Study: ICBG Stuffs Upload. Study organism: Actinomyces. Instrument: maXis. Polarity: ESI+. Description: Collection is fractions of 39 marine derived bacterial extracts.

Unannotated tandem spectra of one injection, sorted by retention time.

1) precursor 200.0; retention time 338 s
- 50.2 : 30
- 107.0 : 31
- 138.9 : 100
- 141.0 : 51
- 158.0 : 38
- 175.0 : 86
- 177.0 : 58
- 178.0 : 33
- 189.0 : 38
- 195.0 : 29

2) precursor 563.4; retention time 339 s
- 151.7 : 15
- 179.0 : 13
- 260.1 : 13
- 321.1 : 14
- 379.8 : 15
- 430.7 : 15
- 457.2 : 16
- 504.2 : 14
- 563.3 : 15
- 563.4 : 100

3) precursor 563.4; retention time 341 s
- 314.9 : 24
- 352.9 : 23
- 354.9 : 21
- 378.6 : 22
- 410.3 : 20
- 429.9 : 22
- 465.2 : 27
- 559.0 : 23
- 560.4 : 25
- 563.4 : 100

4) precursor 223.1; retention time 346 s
- 105.0 : 46
- 120.0 : 50
- 131.4 : 53
- 133.0 : 48
- 152.9 : 46
- 157.0 : 47
- 162.0 : 43
- 195.5 : 42
- 199.9 : 100
- 209.1 : 43

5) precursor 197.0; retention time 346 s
- 60.8 : 43
- 114.5 : 36
- 120.9 : 75
- 121.9 : 34
- 122.9 : 97
- 132.9 : 36
- 139.0 : 70
- 144.9 : 35
- 157.0 : 95
- 175.0 : 100

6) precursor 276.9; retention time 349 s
- 115.1 : 50
- 133.1 : 45
- 139.8 : 59
- 141.0 : 44
- 152.9 : 84
- 180.8 : 44
- 198.9 : 89
- 199.0 : 46
- 216.9 : 54
- 235.0 : 100

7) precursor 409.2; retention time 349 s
- 105.1 : 10
- 147.0 : 10
- 215.0 : 10
- 251.1 : 9
- 253.0 : 12
- 289.1 : 15
- 309.2 : 9
- 366.3 : 10
- 387.2 : 10
- 409.2 : 100

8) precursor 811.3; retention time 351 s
- 77.9 : 3
- 108.5 : 4
- 361.0 : 4
- 380.8 : 4
- 424.8 : 4
- 425.1 : 100
- 426.1 : 27
- 427.1 : 14
- 428.2 : 4
- 429.5 : 4

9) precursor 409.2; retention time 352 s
- 121.5 : 9
- 169.1 : 10
- 193.1 : 9
- 252.9 : 9
- 270.9 : 9
- 272.4 : 9
- 289.1 : 14
- 328.9 : 9
- 336.1 : 8
- 409.2 : 100

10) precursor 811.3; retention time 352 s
- 170.0 : 14
- 251.7 : 9
- 261.9 : 11
- 383.7 : 10
- 419.3 : 12
- 425.1 : 100
- 426.1 : 57
- 428.2 : 9
- 532.8 : 10
- 604.2 : 10

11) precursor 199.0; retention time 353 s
- 50.3 : 23
- 90.8 : 22
- 121.0 : 22
- 139.0 : 29
- 141.0 : 50
- 143.1 : 26
- 151.4 : 21
- 157.0 : 100
- 169.0 : 21
- 176.0 : 28

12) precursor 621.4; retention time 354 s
- 72.0 : 19
- 318.9 : 16
- 338.9 : 19
- 392.8 : 14
- 409.2 : 23
- 430.8 : 13
- 502.8 : 16
- 504.8 : 15
- 621.4 : 100
- 621.5 : 28

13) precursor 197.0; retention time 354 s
- 46.5 : 31
- 68.7 : 32
- 116.0 : 31
- 116.9 : 26
- 121.0 : 27
- 139.0 : 51
- 139.9 : 45
- 151.0 : 26
- 157.0 : 100
- 176.0 : 32

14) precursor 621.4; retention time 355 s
- 390.9 : 14
- 409.2 : 20
- 429.3 : 16
- 464.7 : 19
- 486.8 : 19
- 540.0 : 14
- 547.1 : 16
- 573.1 : 15
- 621.1 : 15
- 621.4 : 100

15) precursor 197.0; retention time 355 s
- 45.8 : 30
- 50.0 : 31
- 86.6 : 31
- 139.0 : 82
- 142.0 : 34
- 153.0 : 30
- 157.0 : 100
- 171.0 : 41
- 175.0 : 59
- 186.9 : 35

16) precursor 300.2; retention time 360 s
- 105.1 : 81
- 114.1 : 52
- 115.1 : 61
- 117.1 : 62
- 129.1 : 79
- 132.1 : 54
- 145.1 : 81
- 145.1 : 100
- 152.1 : 62
- 159.1 : 68

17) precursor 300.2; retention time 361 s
- 105.1 : 50
- 115.1 : 57
- 117.1 : 37
- 129.1 : 100
- 130.1 : 48
- 131.1 : 38
- 143.1 : 40
- 145.1 : 46
- 159.1 : 40
- 187.1 : 37

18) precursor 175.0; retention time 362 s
- 51.7 : 37
- 60.1 : 42
- 122.0 : 41
- 125.0 : 39
- 131.0 : 41
- 135.1 : 38
- 139.0 : 43
- 157.0 : 100
- 157.0 : 42
- 175.0 : 43

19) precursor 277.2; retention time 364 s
- 134.9 : 22
- 150.1 : 26
- 162.9 : 30
- 165.9 : 26
- 182.9 : 28
- 199.9 : 23
- 216.9 : 43
- 228.9 : 21
- 234.9 : 100
- 238.4 : 26

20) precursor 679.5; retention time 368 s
- 260.0 : 27
- 265.1 : 25
- 447.3 : 28
- 468.7 : 25
- 484.8 : 24
- 576.8 : 30
- 581.1 : 24
- 612.3 : 24
- 679.5 : 100
- 679.8 : 24

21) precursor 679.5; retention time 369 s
- 135.0 : 17
- 263.0 : 21
- 290.9 : 17
- 356.1 : 17
- 373.9 : 18
- 433.1 : 21
- 512.7 : 22
- 520.8 : 23
- 590.3 : 22
- 679.5 : 100

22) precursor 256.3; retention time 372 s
- 108.1 : 27
- 142.3 : 34
- 145.9 : 25
- 147.4 : 25
- 198.9 : 25
- 230.9 : 24
- 234.9 : 58
- 235.9 : 29
- 253.0 : 25
- 256.3 : 100

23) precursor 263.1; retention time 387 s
- 110.0 : 100
- 172.0 : 39
- 183.9 : 26
- 202.4 : 26
- 202.9 : 28
- 210.9 : 33
- 220.9 : 26
- 248.0 : 17
- 250.9 : 73
- 257.0 : 28

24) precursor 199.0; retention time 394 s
- 57.6 : 55
- 80.7 : 39
- 121.0 : 42
- 123.0 : 54
- 139.0 : 100
- 141.0 : 48
- 152.9 : 37
- 154.1 : 51
- 157.0 : 46
- 175.0 : 76

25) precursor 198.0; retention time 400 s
- 110.0 : 46
- 120.9 : 39
- 123.0 : 41
- 134.9 : 36
- 139.0 : 38
- 157.0 : 51
- 158.0 : 45
- 168.9 : 46
- 174.6 : 43
- 175.0 : 100

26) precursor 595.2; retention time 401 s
- 125.0 : 27
- 149.0 : 32
- 217.1 : 48
- 235.1 : 31
- 364.8 : 37
- 442.6 : 34
- 446.8 : 27
- 595.3 : 100
- 595.3 : 27
- 595.4 : 29

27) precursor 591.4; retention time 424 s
- 114.5 : 43
- 131.1 : 42
- 232.1 : 41
- 237.1 : 45
- 245.2 : 38
- 283.2 : 47
- 445.4 : 38
- 450.8 : 38
- 495.7 : 40
- 591.4 : 100

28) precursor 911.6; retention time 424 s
- 233.2 : 30
- 279.1 : 27
- 288.9 : 38
- 309.1 : 27
- 396.8 : 27
- 439.2 : 26
- 535.3 : 28
- 694.7 : 35
- 727.7 : 38
- 911.6 : 100

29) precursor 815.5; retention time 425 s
- 107.1 : 21
- 271.1 : 17
- 343.2 : 22
- 361.3 : 20
- 388.8 : 17
- 403.3 : 19
- 408.4 : 17
- 610.8 : 22
- 624.8 : 22
- 815.5 : 100

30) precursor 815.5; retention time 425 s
- 283.0 : 29
- 311.2 : 30
- 360.9 : 31
- 399.0 : 33
- 421.2 : 33
- 480.8 : 28
- 537.5 : 25
- 599.4 : 33
- 618.7 : 33
- 815.5 : 100

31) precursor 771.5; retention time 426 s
- 119.2 : 27
- 227.0 : 41
- 255.1 : 23
- 259.1 : 23
- 269.2 : 25
- 446.0 : 22
- 487.8 : 23
- 691.5 : 23
- 771.5 : 100
- 771.7 : 25

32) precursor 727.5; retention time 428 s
- 182.0 : 22
- 218.1 : 21
- 263.1 : 24
- 299.4 : 22
- 366.3 : 19
- 504.1 : 23
- 655.4 : 26
- 685.4 : 34
- 691.5 : 20
- 727.5 : 100

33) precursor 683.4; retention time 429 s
- 169.1 : 28
- 342.3 : 21
- 359.3 : 25
- 371.1 : 23
- 403.8 : 23
- 436.1 : 22
- 468.0 : 24
- 484.0 : 32
- 597.3 : 22
- 683.4 : 100

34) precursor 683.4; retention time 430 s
- 123.0 : 20
- 244.1 : 22
- 262.1 : 20
- 349.2 : 21
- 371.2 : 20
- 402.2 : 20
- 475.8 : 21
- 597.3 : 36
- 681.5 : 20
- 683.4 : 100

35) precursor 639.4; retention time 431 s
- 171.1 : 24
- 229.1 : 21
- 273.1 : 23
- 287.1 : 22
- 301.9 : 27
- 371.2 : 27
- 376.9 : 21
- 553.3 : 25
- 553.3 : 37
- 639.4 : 100

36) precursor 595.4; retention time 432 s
- 78.1 : 16
- 155.1 : 13
- 200.1 : 14
- 253.9 : 13
- 337.2 : 15
- 451.6 : 14
- 556.9 : 16
- 592.4 : 13
- 592.5 : 13
- 595.4 : 100

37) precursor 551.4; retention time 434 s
- 126.3 : 15
- 127.0 : 15
- 199.1 : 19
- 200.1 : 22
- 215.1 : 13
- 229.9 : 15
- 321.9 : 13
- 339.5 : 14
- 465.3 : 17
- 551.4 : 100

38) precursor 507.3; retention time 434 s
- 75.4 : 17
- 149.1 : 19
- 213.2 : 17
- 230.9 : 16
- 243.1 : 17
- 258.9 : 16
- 268.9 : 16
- 302.9 : 18
- 505.4 : 16
- 507.3 : 100

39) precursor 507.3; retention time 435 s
- 93.3 : 24
- 156.1 : 18
- 171.1 : 19
- 209.1 : 17
- 221.3 : 17
- 243.1 : 18
- 260.1 : 16
- 421.2 : 17
- 507.3 : 18
- 507.3 : 100

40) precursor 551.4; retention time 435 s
- 141.0 : 25
- 178.1 : 29
- 179.1 : 26
- 193.2 : 25
- 227.0 : 24
- 257.1 : 24
- 267.1 : 24
- 271.1 : 25
- 551.4 : 100
- 551.5 : 36

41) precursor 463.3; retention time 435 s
- 111.0 : 24
- 199.1 : 16
- 205.5 : 16
- 215.1 : 17
- 240.7 : 18
- 243.1 : 16
- 337.2 : 21
- 355.8 : 19
- 461.3 : 33
- 463.3 : 100

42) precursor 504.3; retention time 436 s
- 111.0 : 86
- 141.0 : 69
- 165.1 : 68
- 199.1 : 100
- 201.2 : 69
- 230.1 : 78
- 256.9 : 68
- 413.1 : 78
- 419.1 : 77
- 438.6 : 85

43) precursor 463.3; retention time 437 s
- 127.0 : 10
- 132.4 : 10
- 154.9 : 10
- 193.1 : 10
- 197.1 : 14
- 215.1 : 11
- 277.1 : 12
- 337.2 : 10
- 377.2 : 14
- 463.3 : 100

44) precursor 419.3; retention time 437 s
- 155.0 : 11
- 222.9 : 15
- 259.3 : 11
- 298.0 : 12
- 322.1 : 10
- 356.1 : 11
- 359.2 : 11
- 397.8 : 12
- 417.3 : 10
- 419.3 : 100

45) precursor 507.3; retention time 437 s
- 110.1 : 18
- 209.1 : 26
- 236.1 : 19
- 259.1 : 20
- 320.9 : 39
- 347.9 : 20
- 389.2 : 22
- 446.1 : 19
- 505.4 : 23
- 507.3 : 100

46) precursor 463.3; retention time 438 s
- 147.0 : 21
- 189.0 : 20
- 234.8 : 31
- 278.1 : 22
- 317.2 : 26
- 349.1 : 25
- 377.2 : 32
- 406.3 : 25
- 418.2 : 23
- 463.3 : 100

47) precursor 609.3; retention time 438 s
- 105.1 : 17
- 137.1 : 20
- 250.2 : 18
- 301.1 : 20
- 332.2 : 20
- 359.8 : 17
- 380.8 : 18
- 403.9 : 17
- 602.5 : 17
- 609.3 : 100

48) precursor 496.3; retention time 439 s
- 168.3 : 23
- 241.1 : 33
- 253.1 : 27
- 256.3 : 27
- 322.9 : 29
- 333.3 : 24
- 357.1 : 35
- 385.2 : 25
- 391.3 : 27
- 496.3 : 100

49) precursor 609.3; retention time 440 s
- 112.1 : 19
- 326.9 : 19
- 331.2 : 19
- 380.9 : 19
- 401.2 : 20
- 442.3 : 20
- 467.5 : 19
- 517.1 : 30
- 520.4 : 22
- 609.3 : 100

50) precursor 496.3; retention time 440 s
- 159.0 : 32
- 237.1 : 19
- 280.2 : 19
- 299.0 : 23
- 322.2 : 20
- 357.1 : 19
- 387.2 : 20
- 409.2 : 21
- 432.2 : 20
- 496.3 : 100

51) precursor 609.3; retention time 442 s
- 135.0 : 76
- 267.0 : 48
- 281.0 : 47
- 298.8 : 47
- 317.2 : 46
- 352.3 : 45
- 364.2 : 43
- 594.0 : 44
- 609.4 : 100
- 609.4 : 50

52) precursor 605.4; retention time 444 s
- 219.0 : 38
- 289.1 : 29
- 349.2 : 31
- 358.9 : 34
- 409.8 : 39
- 435.3 : 34
- 491.3 : 34
- 501.3 : 29
- 570.4 : 35
- 605.4 : 100

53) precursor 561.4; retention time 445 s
- 158.2 : 23
- 220.9 : 42
- 240.8 : 29
- 314.9 : 24
- 330.9 : 24
- 440.3 : 24
- 473.7 : 23
- 538.9 : 26
- 561.4 : 100
- 561.5 : 26

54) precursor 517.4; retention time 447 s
- 125.1 : 20
- 134.0 : 17
- 152.3 : 18
- 216.6 : 16
- 253.1 : 16
- 263.1 : 17
- 291.2 : 16
- 405.3 : 16
- 515.3 : 20
- 517.4 : 100

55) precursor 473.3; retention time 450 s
- 82.8 : 17
- 135.0 : 19
- 212.1 : 18
- 213.1 : 20
- 248.1 : 19
- 316.3 : 20
- 387.2 : 21
- 471.2 : 20
- 471.3 : 19
- 473.3 : 100

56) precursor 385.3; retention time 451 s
- 76.5 : 21
- 121.1 : 26
- 125.1 : 23
- 129.3 : 26
- 159.0 : 25
- 181.9 : 20
- 184.9 : 26
- 261.1 : 33
- 343.2 : 23
- 385.3 : 100

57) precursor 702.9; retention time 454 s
- 85.0 : 28
- 148.1 : 25
- 159.0 : 37
- 227.0 : 100
- 241.9 : 22
- 253.2 : 22
- 460.3 : 21
- 475.3 : 23
- 672.9 : 26
- 700.5 : 22

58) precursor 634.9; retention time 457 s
- 95.1 : 27
- 141.0 : 30
- 151.1 : 34
- 153.9 : 37
- 159.0 : 34
- 162.1 : 33
- 226.9 : 100
- 255.0 : 29
- 392.8 : 28
- 545.4 : 29

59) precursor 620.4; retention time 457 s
- 149.1 : 33
- 181.1 : 26
- 189.2 : 29
- 205.1 : 25
- 261.1 : 26
- 309.3 : 29
- 427.4 : 28
- 515.5 : 32
- 602.0 : 28
- 620.4 : 100

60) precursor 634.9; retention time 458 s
- 82.2 : 39
- 110.3 : 41
- 159.0 : 48
- 170.1 : 34
- 227.0 : 100
- 337.2 : 46
- 363.9 : 35
- 365.0 : 36
- 489.3 : 40
- 632.3 : 33

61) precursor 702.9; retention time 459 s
- 159.0 : 76
- 221.1 : 24
- 227.0 : 100
- 273.0 : 24
- 361.3 : 24
- 425.2 : 25
- 610.8 : 27
- 682.9 : 25
- 690.2 : 25
- 699.5 : 24

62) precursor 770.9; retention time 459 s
- 131.5 : 33
- 159.0 : 44
- 227.0 : 100
- 417.2 : 46
- 540.4 : 32
- 567.9 : 33
- 696.3 : 36
- 698.4 : 34
- 768.8 : 32
- 770.7 : 33

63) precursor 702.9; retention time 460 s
- 163.0 : 30
- 227.0 : 100
- 227.9 : 25
- 289.2 : 38
- 306.9 : 25
- 362.9 : 26
- 551.8 : 26
- 699.5 : 27
- 700.0 : 33
- 700.6 : 32

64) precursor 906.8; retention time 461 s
- 159.0 : 38
- 211.0 : 39
- 226.9 : 100
- 294.9 : 42
- 430.9 : 44
- 430.9 : 40
- 543.4 : 39
- 563.3 : 36
- 609.9 : 39
- 702.9 : 41

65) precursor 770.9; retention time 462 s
- 136.1 : 21
- 159.0 : 34
- 225.9 : 23
- 227.0 : 100
- 231.1 : 26
- 240.9 : 22
- 319.1 : 21
- 351.7 : 24
- 770.5 : 23
- 770.9 : 26

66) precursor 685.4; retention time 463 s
- 129.1 : 32
- 257.1 : 33
- 291.2 : 47
- 359.0 : 51
- 373.2 : 33
- 375.3 : 35
- 650.9 : 36
- 683.5 : 34
- 685.4 : 100
- 685.6 : 36

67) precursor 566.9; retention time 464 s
- 48.9 : 36
- 53.4 : 48
- 97.5 : 37
- 159.0 : 85
- 226.9 : 100
- 227.0 : 35
- 279.2 : 36
- 323.3 : 69
- 501.4 : 38
- 529.7 : 49

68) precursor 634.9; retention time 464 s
- 159.0 : 21
- 227.0 : 100
- 246.9 : 17
- 311.3 : 16
- 405.3 : 16
- 431.8 : 15
- 434.3 : 20
- 565.8 : 18
- 598.9 : 21
- 634.9 : 16

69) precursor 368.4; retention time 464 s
- 119.0 : 29
- 189.0 : 21
- 199.7 : 18
- 205.3 : 27
- 244.1 : 24
- 293.1 : 24
- 325.3 : 27
- 368.4 : 25
- 368.4 : 100
- 368.5 : 24

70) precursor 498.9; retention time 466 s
- 88.6 : 22
- 109.1 : 22
- 128.1 : 22
- 159.0 : 100
- 184.9 : 43
- 252.9 : 25
- 340.9 : 28
- 433.3 : 30
- 443.2 : 32
- 496.3 : 22

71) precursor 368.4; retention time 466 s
- 184.5 : 10
- 184.9 : 9
- 199.9 : 8
- 226.6 : 9
- 240.3 : 10
- 242.7 : 8
- 269.1 : 10
- 347.6 : 9
- 368.4 : 100
- 368.5 : 11

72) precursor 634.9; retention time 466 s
- 159.0 : 44
- 184.9 : 36
- 227.0 : 100
- 299.2 : 39
- 362.2 : 39
- 371.2 : 47
- 402.9 : 34
- 569.4 : 36
- 598.4 : 68
- 615.4 : 35

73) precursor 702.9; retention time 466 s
- 226.9 : 100
- 263.2 : 16
- 311.3 : 21
- 362.9 : 28
- 386.3 : 18
- 504.2 : 16
- 546.8 : 17
- 658.8 : 20
- 667.4 : 17
- 699.5 : 16

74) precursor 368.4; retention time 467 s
- 81.9 : 11
- 95.6 : 15
- 119.5 : 17
- 124.4 : 15
- 144.1 : 16
- 152.6 : 13
- 153.0 : 13
- 324.3 : 14
- 368.2 : 13
- 368.4 : 100

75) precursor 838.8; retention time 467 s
- 155.1 : 24
- 159.0 : 37
- 183.0 : 23
- 226.9 : 100
- 311.9 : 25
- 345.2 : 24
- 362.9 : 75
- 363.9 : 33
- 369.4 : 26
- 430.9 : 39

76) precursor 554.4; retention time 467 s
- 92.5 : 19
- 159.0 : 23
- 162.9 : 21
- 218.1 : 20
- 232.6 : 24
- 321.2 : 24
- 371.4 : 22
- 473.4 : 20
- 554.2 : 20
- 554.4 : 100

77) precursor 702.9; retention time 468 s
- 100.0 : 23
- 159.0 : 71
- 227.0 : 100
- 360.9 : 21
- 362.9 : 24
- 449.8 : 21
- 576.4 : 26
- 665.9 : 24
- 700.0 : 23
- 702.6 : 24

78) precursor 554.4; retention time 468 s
- 113.2 : 42
- 173.1 : 43
- 178.1 : 38
- 251.1 : 39
- 299.3 : 45
- 307.2 : 39
- 357.2 : 46
- 417.2 : 39
- 417.3 : 51
- 554.4 : 100

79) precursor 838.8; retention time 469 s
- 133.1 : 14
- 159.0 : 36
- 186.1 : 13
- 194.4 : 15
- 216.4 : 15
- 227.0 : 100
- 289.1 : 13
- 362.9 : 22
- 429.4 : 14
- 430.9 : 23

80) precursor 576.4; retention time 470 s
- 222.9 : 34
- 259.2 : 29
- 263.1 : 32
- 335.2 : 29
- 371.2 : 40
- 377.4 : 33
- 481.3 : 37
- 572.5 : 32
- 576.3 : 30
- 576.4 : 100

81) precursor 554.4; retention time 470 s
- 159.0 : 30
- 227.0 : 21
- 298.3 : 21
- 307.1 : 26
- 349.0 : 21
- 350.9 : 21
- 430.2 : 30
- 439.2 : 24
- 551.4 : 22
- 554.4 : 100

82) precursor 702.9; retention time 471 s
- 97.5 : 20
- 159.0 : 47
- 227.0 : 100
- 349.3 : 20
- 403.2 : 20
- 512.3 : 22
- 672.7 : 21
- 699.5 : 28
- 700.4 : 21
- 700.5 : 21

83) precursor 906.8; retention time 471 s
- 159.0 : 100
- 229.0 : 34
- 289.1 : 32
- 331.4 : 31
- 362.9 : 66
- 429.3 : 31
- 430.9 : 41
- 464.6 : 31
- 659.7 : 40
- 906.6 : 32

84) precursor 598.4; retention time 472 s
- 111.0 : 46
- 130.5 : 42
- 183.1 : 41
- 240.9 : 38
- 311.3 : 37
- 331.2 : 36
- 490.3 : 39
- 595.2 : 36
- 596.7 : 49
- 598.4 : 100

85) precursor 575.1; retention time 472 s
- 146.9 : 41
- 149.1 : 62
- 306.9 : 48
- 314.9 : 50
- 371.2 : 100
- 424.9 : 41
- 461.3 : 50
- 573.3 : 54
- 575.4 : 69
- 575.5 : 54

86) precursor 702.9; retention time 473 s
- 159.0 : 24
- 227.0 : 100
- 228.9 : 15
- 235.0 : 14
- 325.1 : 15
- 475.2 : 13
- 497.3 : 13
- 531.5 : 16
- 672.5 : 14
- 700.5 : 20

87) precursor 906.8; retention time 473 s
- 106.9 : 17
- 159.0 : 18
- 191.1 : 18
- 214.9 : 17
- 227.0 : 100
- 347.2 : 17
- 362.9 : 35
- 430.9 : 26
- 530.3 : 17
- 724.4 : 16

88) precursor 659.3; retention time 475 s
- 81.1 : 10
- 151.2 : 10
- 159.0 : 10
- 277.1 : 10
- 277.2 : 9
- 291.2 : 10
- 350.2 : 11
- 527.3 : 10
- 595.5 : 10
- 659.3 : 100

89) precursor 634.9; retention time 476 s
- 147.1 : 40
- 159.0 : 42
- 227.0 : 47
- 239.0 : 36
- 337.0 : 69
- 393.1 : 72
- 394.1 : 32
- 525.2 : 64
- 581.2 : 100
- 582.2 : 91

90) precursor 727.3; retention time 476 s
- 102.3 : 16
- 173.6 : 18
- 333.2 : 16
- 456.8 : 17
- 538.8 : 18
- 659.3 : 100
- 659.4 : 30
- 660.3 : 48
- 685.4 : 40
- 686.4 : 24

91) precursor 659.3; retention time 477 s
- 122.1 : 5
- 193.1 : 5
- 233.2 : 5
- 294.3 : 5
- 391.2 : 7
- 524.3 : 6
- 590.4 : 5
- 638.8 : 5
- 659.3 : 100
- 659.5 : 6

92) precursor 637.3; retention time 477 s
- 106.1 : 25
- 147.1 : 41
- 163.0 : 36
- 226.9 : 42
- 337.0 : 100
- 393.1 : 68
- 469.1 : 24
- 525.2 : 65
- 581.2 : 81
- 582.3 : 27

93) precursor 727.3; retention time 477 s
- 145.0 : 12
- 149.0 : 10
- 159.0 : 10
- 371.2 : 14
- 659.3 : 100
- 660.3 : 36
- 661.3 : 16
- 678.8 : 10
- 685.4 : 15
- 686.4 : 13

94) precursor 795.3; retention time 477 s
- 135.0 : 31
- 157.1 : 34
- 193.0 : 25
- 235.1 : 26
- 239.1 : 27
- 444.0 : 24
- 659.3 : 100
- 660.3 : 56
- 795.5 : 25
- 795.6 : 28

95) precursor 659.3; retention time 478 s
- 65.2 : 38
- 115.1 : 40
- 209.1 : 42
- 331.2 : 47
- 384.2 : 38
- 495.3 : 58
- 639.7 : 44
- 656.6 : 45
- 659.1 : 38
- 659.3 : 100

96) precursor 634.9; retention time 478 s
- 147.1 : 26
- 159.0 : 78
- 177.1 : 20
- 227.0 : 100
- 337.0 : 30
- 393.1 : 23
- 581.2 : 34
- 598.4 : 21
- 622.6 : 23
- 632.1 : 26

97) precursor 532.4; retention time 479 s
- 159.0 : 25
- 162.9 : 21
- 220.1 : 23
- 273.2 : 26
- 277.1 : 30
- 405.3 : 21
- 442.4 : 22
- 530.4 : 23
- 532.4 : 100
- 532.4 : 32

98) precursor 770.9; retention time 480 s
- 135.0 : 22
- 159.0 : 47
- 166.2 : 20
- 227.0 : 100
- 229.0 : 21
- 235.1 : 21
- 305.2 : 20
- 362.9 : 21
- 768.5 : 30
- 768.9 : 22

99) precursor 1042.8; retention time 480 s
- 60.8 : 20
- 159.0 : 21
- 227.0 : 100
- 294.9 : 35
- 362.9 : 26
- 516.3 : 26
- 588.5 : 20
- 637.5 : 32
- 656.9 : 22
- 686.4 : 20

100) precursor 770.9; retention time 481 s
- 101.6 : 19
- 159.0 : 38
- 193.4 : 19
- 208.1 : 21
- 227.0 : 100
- 288.3 : 20
- 362.9 : 23
- 374.2 : 19
- 463.4 : 19
- 767.5 : 34

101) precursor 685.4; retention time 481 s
- 75.1 : 23
- 223.2 : 24
- 292.1 : 24
- 295.3 : 25
- 447.3 : 23
- 518.3 : 26
- 681.5 : 29
- 682.5 : 30
- 685.4 : 100
- 685.5 : 35

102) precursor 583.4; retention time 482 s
- 159.0 : 18
- 173.7 : 22
- 177.1 : 21
- 227.0 : 18
- 243.9 : 18
- 282.9 : 20
- 580.8 : 21
- 581.4 : 32
- 583.3 : 22
- 583.4 : 100

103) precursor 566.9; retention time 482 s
- 59.3 : 24
- 159.0 : 100
- 159.0 : 21
- 160.0 : 23
- 184.9 : 32
- 226.9 : 81
- 227.9 : 26
- 391.3 : 18
- 532.4 : 36
- 565.4 : 32

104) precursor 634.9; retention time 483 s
- 159.0 : 38
- 193.1 : 34
- 225.1 : 29
- 227.0 : 100
- 273.7 : 39
- 301.2 : 31
- 322.9 : 30
- 609.8 : 31
- 610.7 : 29
- 634.9 : 55

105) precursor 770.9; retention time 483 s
- 69.9 : 14
- 88.9 : 12
- 90.0 : 11
- 159.0 : 25
- 227.0 : 100
- 362.9 : 12
- 479.2 : 13
- 727.0 : 13
- 767.5 : 16
- 768.5 : 13

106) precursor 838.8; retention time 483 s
- 159.0 : 15
- 200.9 : 12
- 227.0 : 100
- 228.0 : 19
- 362.9 : 26
- 364.9 : 16
- 400.9 : 12
- 461.4 : 13
- 687.8 : 12
- 833.6 : 14

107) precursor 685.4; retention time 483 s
- 175.0 : 15
- 402.2 : 19
- 429.3 : 16
- 442.2 : 14
- 555.8 : 15
- 579.0 : 15
- 643.3 : 22
- 644.3 : 15
- 651.4 : 15
- 685.4 : 100

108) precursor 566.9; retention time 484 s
- 91.0 : 36
- 111.1 : 34
- 148.1 : 35
- 159.0 : 100
- 169.0 : 38
- 227.0 : 99
- 356.6 : 39
- 387.1 : 36
- 497.5 : 36
- 518.7 : 35

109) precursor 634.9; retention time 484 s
- 57.4 : 17
- 70.9 : 13
- 91.0 : 13
- 159.0 : 22
- 226.9 : 100
- 228.0 : 15
- 246.5 : 13
- 252.9 : 13
- 275.9 : 18
- 281.1 : 19

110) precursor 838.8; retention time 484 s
- 91.0 : 15
- 159.0 : 34
- 227.0 : 100
- 362.9 : 33
- 363.9 : 21
- 430.9 : 22
- 446.3 : 18
- 517.5 : 16
- 547.4 : 16
- 752.5 : 17

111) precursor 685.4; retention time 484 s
- 159.0 : 29
- 159.0 : 24
- 230.9 : 28
- 287.1 : 25
- 302.9 : 27
- 347.2 : 26
- 650.4 : 26
- 664.8 : 26
- 683.4 : 34
- 685.4 : 100

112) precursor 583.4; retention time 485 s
- 117.1 : 20
- 195.2 : 23
- 240.9 : 20
- 400.9 : 20
- 453.2 : 20
- 493.7 : 21
- 534.7 : 21
- 580.3 : 20
- 583.4 : 100
- 583.5 : 26

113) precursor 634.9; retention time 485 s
- 77.9 : 21
- 86.0 : 22
- 159.0 : 71
- 165.1 : 19
- 227.0 : 100
- 239.1 : 22
- 272.2 : 23
- 277.1 : 19
- 315.1 : 20
- 390.9 : 19

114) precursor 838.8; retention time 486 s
- 159.0 : 60
- 201.0 : 23
- 227.0 : 100
- 287.0 : 20
- 362.9 : 61
- 364.9 : 26
- 397.2 : 22
- 419.3 : 23
- 430.9 : 27
- 455.3 : 21

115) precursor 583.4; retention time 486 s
- 226.9 : 26
- 235.1 : 13
- 237.1 : 14
- 241.9 : 14
- 243.9 : 13
- 331.2 : 14
- 422.8 : 14
- 581.3 : 13
- 583.4 : 100
- 583.5 : 13

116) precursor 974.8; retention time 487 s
- 137.1 : 17
- 227.0 : 100
- 298.9 : 17
- 355.9 : 21
- 362.9 : 31
- 430.9 : 19
- 622.9 : 19
- 634.9 : 25
- 691.0 : 18
- 701.4 : 18

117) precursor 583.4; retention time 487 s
- 135.0 : 25
- 159.0 : 45
- 185.9 : 26
- 219.1 : 24
- 240.9 : 28
- 273.2 : 24
- 284.9 : 27
- 381.1 : 28
- 545.4 : 24
- 583.4 : 100

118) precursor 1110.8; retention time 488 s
- 177.8 : 33
- 227.0 : 100
- 270.0 : 42
- 277.1 : 34
- 361.2 : 34
- 362.9 : 45
- 434.4 : 46
- 441.2 : 35
- 498.9 : 77
- 543.1 : 36
